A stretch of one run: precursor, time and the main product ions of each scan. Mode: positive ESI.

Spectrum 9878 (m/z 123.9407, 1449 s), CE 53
(77.0914, 100); (78.1024, 44)

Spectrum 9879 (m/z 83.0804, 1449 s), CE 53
(55.0097, 100); (56.8150, 99); (66.7205, 87)

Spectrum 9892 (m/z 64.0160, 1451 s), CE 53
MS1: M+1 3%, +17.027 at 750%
(55.8937, 51); (56.1902, 53); (64.0184, 100)

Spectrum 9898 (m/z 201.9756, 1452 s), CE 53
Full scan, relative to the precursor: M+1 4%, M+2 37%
(50.5195, 67); (64.1731, 87); (82.9902, 81); (100.1095, 88); (199.6042, 100)

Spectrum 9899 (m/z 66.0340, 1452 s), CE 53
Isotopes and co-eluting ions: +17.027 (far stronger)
(54.9690, 4); (61.6556, 3); (66.0341, 100)

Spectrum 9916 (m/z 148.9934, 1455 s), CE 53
(50.1610, 77); (59.0537, 71); (62.6159, 73); (78.0972, 72); (90.9628, 100)

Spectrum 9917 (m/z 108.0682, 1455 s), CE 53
(69.9041, 54); (74.9467, 67); (92.0039, 100)

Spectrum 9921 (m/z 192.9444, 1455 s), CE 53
(58.2113, 51); (61.5883, 49); (66.3321, 44); (71.1196, 51); (76.8846, 47); (77.2024, 53); (92.0037, 100); (104.8234, 60); (116.3763, 56); (131.4776, 55)

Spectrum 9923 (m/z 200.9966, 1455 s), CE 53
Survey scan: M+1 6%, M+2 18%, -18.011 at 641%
(54.4326, 49); (59.9305, 71); (74.2530, 71); (92.0012, 100); (110.1543, 81); (115.0161, 71); (116.3981, 58)

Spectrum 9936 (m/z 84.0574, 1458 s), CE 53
(51.0154, 56); (51.6874, 59); (57.3419, 59); (70.1579, 68); (84.0559, 100)

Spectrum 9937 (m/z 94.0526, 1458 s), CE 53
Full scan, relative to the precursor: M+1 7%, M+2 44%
(52.0187, 100); (76.8349, 74); (89.2141, 84)

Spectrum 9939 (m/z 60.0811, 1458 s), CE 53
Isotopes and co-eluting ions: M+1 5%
(60.0448, 7); (60.0559, 1); (60.0812, 100)

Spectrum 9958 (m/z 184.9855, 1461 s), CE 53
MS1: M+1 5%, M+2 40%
(57.0641, 35); (61.9282, 85); (75.0756, 47); (92.0006, 53); (120.9652, 100)

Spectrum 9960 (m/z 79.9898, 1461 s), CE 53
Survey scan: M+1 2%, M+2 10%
(53.0264, 82); (75.3540, 100)

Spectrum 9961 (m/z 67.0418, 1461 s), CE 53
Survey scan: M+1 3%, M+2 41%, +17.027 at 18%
(55.2036, 100); (55.2811, 100)

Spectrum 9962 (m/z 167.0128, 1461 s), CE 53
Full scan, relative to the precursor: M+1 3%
(87.2471, 58); (88.2509, 54); (92.0016, 100); (101.1621, 75); (152.1046, 57)

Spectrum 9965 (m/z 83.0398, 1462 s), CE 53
(50.9832, 87); (55.1838, 93); (55.3588, 90); (55.8079, 91); (60.1934, 90); (60.3804, 100)

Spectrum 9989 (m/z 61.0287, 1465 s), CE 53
(50.6291, 30); (61.0287, 100)

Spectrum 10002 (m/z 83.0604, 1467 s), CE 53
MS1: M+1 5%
(58.4332, 18); (83.0606, 100)

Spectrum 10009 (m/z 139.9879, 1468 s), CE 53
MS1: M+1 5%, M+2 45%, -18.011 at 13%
(53.0017, 82); (85.4984, 88); (85.5036, 100); (107.5516, 94)

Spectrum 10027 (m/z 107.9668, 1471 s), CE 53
(78.9690, 85); (87.0869, 100); (93.9108, 89); (105.0601, 82)

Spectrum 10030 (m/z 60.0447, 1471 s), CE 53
(60.0447, 9); (60.0559, 1); (60.0812, 100)

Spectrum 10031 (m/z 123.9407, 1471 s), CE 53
(77.0916, 100); (83.0220, 50); (92.0010, 70)

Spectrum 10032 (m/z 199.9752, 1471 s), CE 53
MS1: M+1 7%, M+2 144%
(53.0837, 82); (67.3354, 88); (69.2159, 87); (69.3744, 83); (70.2823, 94); (95.9074, 100)

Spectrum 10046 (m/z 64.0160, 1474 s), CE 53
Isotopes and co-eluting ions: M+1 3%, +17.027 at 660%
(50.7472, 29); (64.0184, 100)

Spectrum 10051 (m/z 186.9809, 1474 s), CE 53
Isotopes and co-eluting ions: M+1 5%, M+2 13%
(51.3956, 24); (51.7469, 32); (53.0946, 27); (54.4721, 26); (59.3717, 31); (62.9291, 100); (78.0792, 33); (92.0007, 42); (122.4156, 35)

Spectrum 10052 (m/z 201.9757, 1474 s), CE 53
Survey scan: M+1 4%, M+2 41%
(55.9011, 78); (66.1888, 67); (128.6931, 100); (168.4252, 86); (193.4030, 79)

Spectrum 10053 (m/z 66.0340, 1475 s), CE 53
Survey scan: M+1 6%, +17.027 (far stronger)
(53.1238, 4); (62.2034, 3); (66.0341, 100)

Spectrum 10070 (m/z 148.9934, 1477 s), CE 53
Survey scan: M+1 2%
(51.2610, 58); (54.4272, 55); (80.2194, 71); (81.8588, 62); (89.2463, 68); (92.3615, 67); (107.9668, 100); (115.4106, 78)

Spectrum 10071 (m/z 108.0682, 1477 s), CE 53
(55.2057, 49); (63.4085, 59); (69.3764, 55); (72.2447, 61); (73.8275, 49); (92.0013, 100); (96.7587, 51)

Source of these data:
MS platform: Thermo Q Exactive Orbitrap
Run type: blank
Data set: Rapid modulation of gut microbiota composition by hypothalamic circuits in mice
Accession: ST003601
